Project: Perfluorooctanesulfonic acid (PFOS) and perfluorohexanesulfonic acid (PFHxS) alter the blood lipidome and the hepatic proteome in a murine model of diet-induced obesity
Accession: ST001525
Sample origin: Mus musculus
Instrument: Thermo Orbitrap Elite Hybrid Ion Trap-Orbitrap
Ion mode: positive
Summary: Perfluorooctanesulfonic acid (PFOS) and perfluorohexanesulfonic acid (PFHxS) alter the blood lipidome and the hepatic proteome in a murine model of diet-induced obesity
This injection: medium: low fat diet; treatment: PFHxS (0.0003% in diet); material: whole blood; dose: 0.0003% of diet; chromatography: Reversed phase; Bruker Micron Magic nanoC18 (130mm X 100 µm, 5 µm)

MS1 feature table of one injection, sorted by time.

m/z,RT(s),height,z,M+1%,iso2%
354.593,2796,1.3e3,-,-,-
420.031,2796,1.2e3,-,-,-
789.617,2796,1.2e3,-,-,-
355.558,2796,1.1e3,-,-,-
827.190,2796,1.0e3,-,-,-
354.782,2796,1.0e3,-,-,-
355.379,2796,9.6e2,-,-,-
355.364,2796,9.3e2,-,-,-
354.765,2796,8.4e2,-,-,-
459.135,2796,7.7e2,-,-,-
392.293,2796,7.5e2,-,-,-
858.184,2799,3.6e3,-,-,-
354.628,2799,1.9e3,-,-,-
354.680,2799,1.8e3,-,-,-
428.501,2799,1.7e3,-,-,-
355.463,2799,1.7e3,-,-,-
429.683,2799,1.6e3,-,-,-
428.569,2799,1.5e3,-,-,-
354.639,2799,1.5e3,-,-,-
355.390,2799,1.4e3,-,-,-
429.527,2799,1.3e3,-,-,-
355.577,2799,1.1e3,-,-,-
429.457,2799,9.2e2,-,-,-
355.583,2799,8.0e2,-,-,-
838.195,2799,7.3e2,-,-,-
1338.341,2799,6.9e2,-,-,-
768.135,2799,6.7e2,-,-,-
429.675,2801,1.2e3,-,-,-
354.748,2801,8.5e2,-,-,-
487.075,2803,6.7e2,-,-,-
354.543,2804,1.2e3,-,-,-
428.391,2804,1.1e3,-,-,-
427.926,2806,2.1e3,-,-,-
429.622,2806,1.8e3,-,-,-
428.587,2806,1.8e3,-,-,-
355.327,2806,1.5e3,-,-,-
354.685,2806,1.4e3,-,-,-
428.645,2806,1.3e3,-,-,-
354.652,2806,1.2e3,-,-,-
363.029,2806,9.3e2,-,-,-
